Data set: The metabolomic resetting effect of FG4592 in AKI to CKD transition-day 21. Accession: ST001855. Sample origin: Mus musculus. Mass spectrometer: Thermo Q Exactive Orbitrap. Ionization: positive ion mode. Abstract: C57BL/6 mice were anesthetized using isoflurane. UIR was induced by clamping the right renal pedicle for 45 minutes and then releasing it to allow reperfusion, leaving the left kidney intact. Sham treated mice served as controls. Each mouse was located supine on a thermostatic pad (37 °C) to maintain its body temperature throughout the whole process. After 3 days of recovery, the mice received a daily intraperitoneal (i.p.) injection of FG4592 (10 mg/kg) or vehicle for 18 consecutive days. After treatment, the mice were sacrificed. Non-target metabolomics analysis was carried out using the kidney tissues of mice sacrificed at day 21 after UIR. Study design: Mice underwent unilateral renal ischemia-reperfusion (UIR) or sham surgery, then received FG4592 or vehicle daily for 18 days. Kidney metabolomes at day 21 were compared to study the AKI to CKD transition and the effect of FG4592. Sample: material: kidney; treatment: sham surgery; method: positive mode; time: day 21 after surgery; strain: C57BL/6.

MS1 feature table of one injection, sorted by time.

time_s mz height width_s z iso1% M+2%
31 90.5 2.5e6 4 - - -
31 94.0 1.4e6 4 - - -
31 166.1 1.4e6 4 - - -
31 293.2 1.1e6 3 - - -
31 204.1 6.7e5 10 - - -
34 151.1 2.8e6 5 - - -
34 205.1 2.0e6 7 - - -
34 140.0 2.0e6 7 1 16 29
34 109.5 1.1e6 4 - - -
34 146.1 9.2e5 11 - - -
34 102.0 8.0e5 8 - - -
34 99.1 7.8e5 5 - - -
34 154.1 7.5e5 5 - - -
34 196.0 7.0e5 7 - - -
34 143.0 5.3e5 17 - - -
34 131.5 4.6e5 7 - - -
34 146.1 4.6e5 5 - - -
34 123.0 4.4e5 5 - - -
34 182.0 4.1e5 5 - - -
34 122.1 4.1e5 9 - - -
34 139.1 4.0e5 5 - - -
34 139.1 3.8e5 5 - - -
34 90.5 3.5e5 4 - - -
34 186.1 3.3e5 8 - - -
34 165.1 3.1e5 9 - - -
34 109.1 2.9e5 5 - - -
34 165.1 2.9e5 31 - - -
34 198.0 2.9e5 7 - - -
34 163.1 2.7e5 8 - - -
34 177.1 2.4e5 20 - - -
34 187.0 2.2e5 17 - - -
35 113.0 3.7e6 34 - - -
35 200.0 3.7e6 11 1 24 -
35 172.0 3.4e6 11 1 4 -
35 115.0 3.4e6 17 - - -
35 129.1 2.9e6 8 - - -
35 90.1 2.2e6 21 - - -
35 143.0 2.1e6 27 - - -
35 146.1 1.1e6 21 - - -
35 86.1 1.1e6 30 - - -
35 114.1 1.0e6 42 - - -
35 190.0 9.1e5 17 1 22 -
35 112.1 7.4e5 27 - - -
35 158.1 6.5e5 7 - - -
35 113.0 6.3e5 34 - - -
35 125.1 6.1e5 7 - - -
35 110.5 5.7e5 7 - - -
35 136.0 4.5e5 7 - - -
35 224.1 4.4e5 9 - - -
35 228.0 4.3e5 9 - - -
35 111.0 3.9e5 10 - - -
35 94.0 3.7e5 5 - - -
35 156.1 3.3e5 8 - - -
35 185.1 3.3e5 14 - - -
35 124.1 3.2e5 7 - - -
36 151.1 2.6e6 5 1 7 -
36 84.0 1.9e6 39 - - -
36 136.1 1.6e6 8 - - -
36 138.1 1.1e6 11 - - -
36 167.1 1.0e6 5 - - -
36 99.0 7.1e5 28 - - -
36 98.1 6.7e5 21 - - -
36 169.1 5.2e5 10 - - -
36 141.1 4.9e5 10 - - -
36 155.1 4.8e5 5 - - -
36 99.0 3.9e5 21 - - -
36 141.1 3.8e5 5 - - -
36 195.1 3.4e5 8 - - -
36 139.1 3.3e5 27 - - -
36 167.0 3.3e5 14 - - -
36 167.1 3.2e5 5 - - -
36 134.1 3.2e5 8 - - -
36 187.1 2.7e5 8 - - -
36 181.1 2.5e5 39 - - -
38 144.1 2.6e6 15 - - -
38 205.1 2.3e6 6 - - -
38 144.1 1.9e6 30 - - -
38 166.1 1.5e6 24 1 14 26
38 111.1 1.0e6 20 - - -
38 158.1 7.1e5 10 - - -
38 152.1 5.6e5 7 - - -
38 163.1 3.1e5 31 - - -
38 172.1 2.5e5 17 - - -
38 163.1 2.1e5 24 - - -
39 90.1 1.9e6 34 - - -
39 136.1 1.4e6 43 - - -
39 114.1 9.9e5 39 - - -
39 88.0 7.9e5 36 - - -
39 140.1 6.3e5 7 - - -
39 136.1 6.1e5 39 - - -
39 112.0 4.6e5 38 - - -
39 170.1 4.3e5 23 - - -
39 143.1 3.9e5 12 - - -
39 96.0 3.5e5 38 - - -
39 84.1 2.9e5 7 - - -
39 164.1 2.8e5 17 - - -
39 188.1 2.3e5 19 - - -
40 205.1 2.6e6 7 - - -
40 137.0 2.0e6 11 1 12 24
40 130.1 1.2e6 8 - - -
